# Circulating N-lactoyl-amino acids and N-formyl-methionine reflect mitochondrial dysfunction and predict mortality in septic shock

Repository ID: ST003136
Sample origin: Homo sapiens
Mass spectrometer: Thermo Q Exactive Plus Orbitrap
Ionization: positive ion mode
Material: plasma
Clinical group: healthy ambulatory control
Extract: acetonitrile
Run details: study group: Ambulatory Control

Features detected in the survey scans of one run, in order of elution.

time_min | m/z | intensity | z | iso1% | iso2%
5.09 | 227.083 | 2.6e5 | - | - | -
5.09 | 288.085 | 1.6e5 | - | - | -
5.09 | 227.064 | 1.4e5 | - | - | -
5.09 | 589.297 | 1.2e5 | - | - | -
5.09 | 541.082 | 1.2e5 | - | - | -
5.09 | 402.146 | 1.1e5 | - | - | -
5.09 | 483.146 | 1.0e5 | - | - | -
5.09 | 128.107 | 1.0e5 | - | - | -
5.09 | 501.198 | 1.0e5 | - | - | -
5.09 | 572.234 | 9.0e4 | - | - | -
5.09 | 177.087 | 8.8e4 | - | - | -
5.09 | 330.098 | 8.4e4 | - | - | -
5.09 | 641.364 | 7.1e4 | - | - | -
5.09 | 187.079 | 7.0e4 | - | - | -
5.11 | 648.335 | 7.3e5 | 1 | 33 | -
5.11 | 118.122 | 5.3e5 | - | - | -
5.11 | 254.138 | 4.2e5 | - | - | -
5.11 | 403.142 | 3.4e5 | - | - | -
5.11 | 228.975 | 2.7e5 | - | - | -
5.11 | 646.319 | 2.5e5 | - | - | -
5.11 | 390.105 | 2.3e5 | - | - | -
5.11 | 509.163 | 2.3e5 | - | - | -
5.11 | 230.113 | 2.2e5 | - | - | -
5.11 | 103.050 | 1.4e5 | - | - | -
5.11 | 643.378 | 1.3e5 | - | - | -
5.11 | 217.118 | 1.1e5 | - | - | -
5.11 | 303.191 | 5.9e4 | - | - | -
5.11 | 187.071 | 5.7e4 | - | - | -
5.13 | 626.353 | 5.7e5 | - | - | -
5.13 | 174.087 | 4.2e5 | - | - | -
5.13 | 240.095 | 4.1e5 | - | - | -
5.13 | 273.058 | 2.7e5 | - | - | -
5.13 | 84.044 | 2.4e5 | - | - | -
5.13 | 243.095 | 2.2e5 | - | - | -
5.13 | 161.128 | 1.7e5 | - | - | -
5.13 | 203.040 | 1.5e5 | - | - | -
5.13 | 238.155 | 1.4e5 | - | - | -
5.13 | 203.139 | 1.3e5 | - | - | -
5.13 | 115.049 | 1.3e5 | - | - | -
5.13 | 413.095 | 1.2e5 | - | - | -
5.13 | 218.113 | 1.2e5 | - | - | -
5.13 | 519.101 | 9.1e4 | - | - | -
5.13 | 241.129 | 8.0e4 | - | - | -
5.13 | 95.049 | 7.7e4 | - | - | -
5.13 | 119.083 | 6.7e4 | - | - | -
5.13 | 112.076 | 6.6e4 | - | - | -
5.15 | 80.948 | 6.3e5 | - | - | -
5.15 | 96.044 | 5.0e5 | - | - | -
5.15 | 119.016 | 5.0e5 | - | - | -
5.15 | 204.087 | 4.4e5 | - | - | -
5.15 | 188.071 | 3.0e5 | - | - | -
5.15 | 150.077 | 2.7e5 | - | - | -
5.15 | 82.945 | 2.2e5 | - | - | -
5.15 | 186.076 | 1.9e5 | - | - | -
5.15 | 245.149 | 1.5e5 | - | - | -
5.15 | 221.113 | 1.5e5 | - | - | -
5.15 | 126.055 | 1.5e5 | - | - | -
5.15 | 758.568 | 1.2e5 | 1 | 50 | -
5.15 | 184.072 | 1.2e5 | - | - | -
5.15 | 133.061 | 1.0e5 | - | - | -
5.15 | 220.118 | 1.0e5 | - | - | -
5.15 | 201.087 | 1.0e5 | - | - | -
5.15 | 96.922 | 8.8e4 | - | - | -
5.15 | 224.095 | 7.3e4 | - | - | -
5.15 | 172.072 | 6.1e4 | - | - | -
5.16 | 165.055 | 8.0e5 | - | - | -
5.16 | 204.134 | 7.4e5 | 1 | 9 | -
5.16 | 150.058 | 5.7e5 | - | - | -
5.16 | 147.076 | 4.3e5 | 1 | 11 | -
5.16 | 130.050 | 3.6e5 | - | - | -
5.16 | 334.093 | 3.2e5 | - | - | -
5.16 | 123.044 | 2.9e5 | - | - | -
5.16 | 339.038 | 2.3e5 | - | - | -
5.16 | 119.049 | 1.7e5 | - | - | -
5.16 | 197.053 | 1.7e5 | - | - | -
5.16 | 123.055 | 1.7e5 | - | - | -
5.16 | 203.114 | 1.6e5 | - | - | -
5.16 | 177.033 | 1.5e5 | - | - | -
5.16 | 406.233 | 1.4e5 | - | - | -
5.16 | 238.074 | 1.2e5 | - | - | -
5.16 | 175.071 | 1.0e5 | - | - | -
5.16 | 203.035 | 8.8e4 | - | - | -
5.16 | 294.100 | 8.5e4 | - | - | -
5.16 | 124.039 | 8.3e4 | - | - | -
5.16 | 209.091 | 7.5e4 | - | - | -
5.16 | 118.090 | 7.4e4 | - | - | -
5.16 | 113.071 | 7.3e4 | - | - | -
5.16 | 118.082 | 7.1e4 | - | - | -
5.16 | 87.044 | 6.5e4 | - | - | -
5.16 | 184.133 | 6.0e4 | - | - | -
5.16 | 184.046 | 4.7e4 | - | - | -
5.16 | 120.056 | 4.5e4 | - | - | -
5.16 | 122.060 | 4.4e4 | - | - | -
5.16 | 121.065 | 4.0e4 | - | - | -
5.18 | 89.042 | 5.8e5 | - | - | -
5.18 | 317.056 | 5.2e5 | 1 | 15 | -
5.18 | 97.028 | 4.4e5 | - | - | -
5.18 | 151.070 | 4.3e5 | - | - | -
5.18 | 120.081 | 3.4e5 | - | - | -
5.18 | 144.065 | 3.4e5 | - | - | -
5.18 | 163.060 | 3.1e5 | - | - | -
5.18 | 102.045 | 2.7e5 | - | - | -
5.18 | 429.173 | 2.5e5 | - | - | -
5.18 | 111.055 | 2.3e5 | - | - | -
5.18 | 114.055 | 1.9e5 | - | - | -
5.18 | 239.106 | 1.9e5 | - | - | -
5.18 | 340.113 | 1.8e5 | - | - | -
5.18 | 133.032 | 1.7e5 | - | - | -
5.18 | 357.278 | 1.6e5 | - | - | -
5.18 | 169.080 | 1.6e5 | - | - | -
5.18 | 463.157 | 1.4e5 | - | - | -
5.18 | 147.044 | 1.3e5 | - | - | -
5.18 | 150.086 | 1.3e5 | - | - | -
5.18 | 178.071 | 1.3e5 | - | - | -
5.18 | 591.313 | 1.2e5 | - | - | -
5.18 | 392.166 | 1.2e5 | - | - | -
5.18 | 317.127 | 1.1e5 | - | - | -
5.18 | 246.145 | 1.0e5 | - | - | -
5.18 | 185.103 | 1.0e5 | - | - | -
5.18 | 386.146 | 1.0e5 | - | - | -
5.18 | 659.374 | 9.7e4 | - | - | -
5.18 | 293.098 | 9.2e4 | - | - | -
5.18 | 118.065 | 7.0e4 | - | - | -
5.18 | 760.582 | 5.3e4 | - | - | -
5.18 | 181.072 | 5.3e4 | - | - | -
5.18 | 261.011 | 5.0e4 | - | - | -
5.18 | 134.045 | 4.9e4 | - | - | -
5.20 | 162.076 | 8.5e5 | 1 | 8 | -
5.20 | 168.096 | 4.9e5 | - | - | -
5.20 | 86.096 | 4.8e5 | - | - | -
5.20 | 203.044 | 4.0e5 | - | - | -
5.20 | 127.039 | 3.7e5 | - | - | -
5.20 | 205.097 | 3.0e5 | 1 | 15 | -
5.20 | 209.065 | 2.9e5 | - | - | -
5.20 | 326.087 | 2.6e5 | - | - | -
5.20 | 109.029 | 1.9e5 | - | - | -
5.20 | 133.059 | 1.7e5 | - | - | -
5.20 | 281.164 | 1.4e5 | - | - | -
5.20 | 160.060 | 1.4e5 | - | - | -
5.20 | 269.074 | 1.1e5 | - | - | -
5.20 | 664.329 | 1.0e5 | - | - | -
5.20 | 166.081 | 1.0e5 | - | - | -
5.20 | 196.082 | 9.7e4 | - | - | -
5.20 | 209.092 | 6.6e4 | - | - | -
5.20 | 469.095 | 5.9e4 | - | - | -
5.20 | 784.582 | 4.9e4 | - | - | -
5.20 | 130.077 | 4.5e4 | - | - | -
5.20 | 269.113 | 4.2e4 | - | - | -
5.22 | 277.089 | 8.5e5 | 1 | 8 | -
5.22 | 132.065 | 7.3e5 | - | - | -
5.22 | 80.049 | 5.8e5 | 1 | 6 | -
5.22 | 134.081 | 5.7e5 | - | - | -
5.22 | 194.118 | 4.3e5 | 1 | 15 | -
5.22 | 514.264 | 2.7e5 | - | - | -
5.22 | 74.060 | 2.6e5 | - | - | -
5.22 | 259.005 | 2.3e5 | - | - | -
5.22 | 261.088 | 2.2e5 | - | - | -
5.22 | 179.048 | 1.9e5 | - | - | -
5.22 | 303.196 | 1.8e5 | - | - | -
5.22 | 203.102 | 1.7e5 | - | - | -
5.22 | 281.113 | 1.5e5 | - | - | -
5.22 | 285.116 | 1.5e5 | - | - | -
5.22 | 497.238 | 1.5e5 | - | - | -
5.22 | 254.088 | 1.3e5 | - | - | -
5.22 | 188.092 | 1.2e5 | - | - | -
5.22 | 208.088 | 1.2e5 | - | - | -
5.22 | 782.568 | 1.1e5 | 1 | 36 | -
5.22 | 421.151 | 1.1e5 | - | - | -
5.22 | 88.039 | 9.8e4 | - | - | -
5.22 | 180.069 | 9.6e4 | - | - | -
5.22 | 105.068 | 9.4e4 | - | - | -
5.22 | 409.112 | 8.9e4 | - | - | -
5.22 | 99.044 | 8.7e4 | - | - | -
5.22 | 218.138 | 8.5e4 | - | - | -
5.22 | 249.085 | 7.7e4 | - | - | -
5.22 | 309.105 | 7.4e4 | - | - | -
5.22 | 163.042 | 7.0e4 | - | - | -
5.22 | 136.062 | 6.7e4 | - | - | -
5.22 | 133.097 | 6.4e4 | - | - | -
5.22 | 408.179 | 5.8e4 | - | - | -
5.22 | 76.039 | 5.5e4 | - | - | -
5.22 | 178.035 | 3.8e4 | - | - | -
5.22 | 170.081 | 3.5e4 | - | - | -
5.24 | 321.081 | 8.6e5 | - | - | -
5.24 | 145.049 | 8.3e5 | 1 | 8 | -
5.24 | 263.074 | 6.3e5 | - | - | -
5.24 | 162.112 | 4.0e5 | - | - | -
5.24 | 164.092 | 2.5e5 | - | - | -
5.24 | 307.026 | 2.4e5 | - | - | -
5.24 | 283.140 | 1.9e5 | - | - | -
5.24 | 202.068 | 1.7e5 | - | - | -
5.24 | 175.119 | 1.2e5 | - | - | -
5.24 | 127.032 | 1.1e5 | - | - | -
5.24 | 786.599 | 5.6e4 | - | - | -
5.24 | 231.134 | 4.6e4 | - | - | -
5.24 | 270.095 | 3.9e4 | - | - | -
5.26 | 245.083 | 8.8e5 | - | - | -
5.26 | 132.077 | 8.3e5 | - | - | -
5.26 | 229.088 | 8.0e5 | - | - | -
5.26 | 128.071 | 7.3e5 | 1 | 9 | -
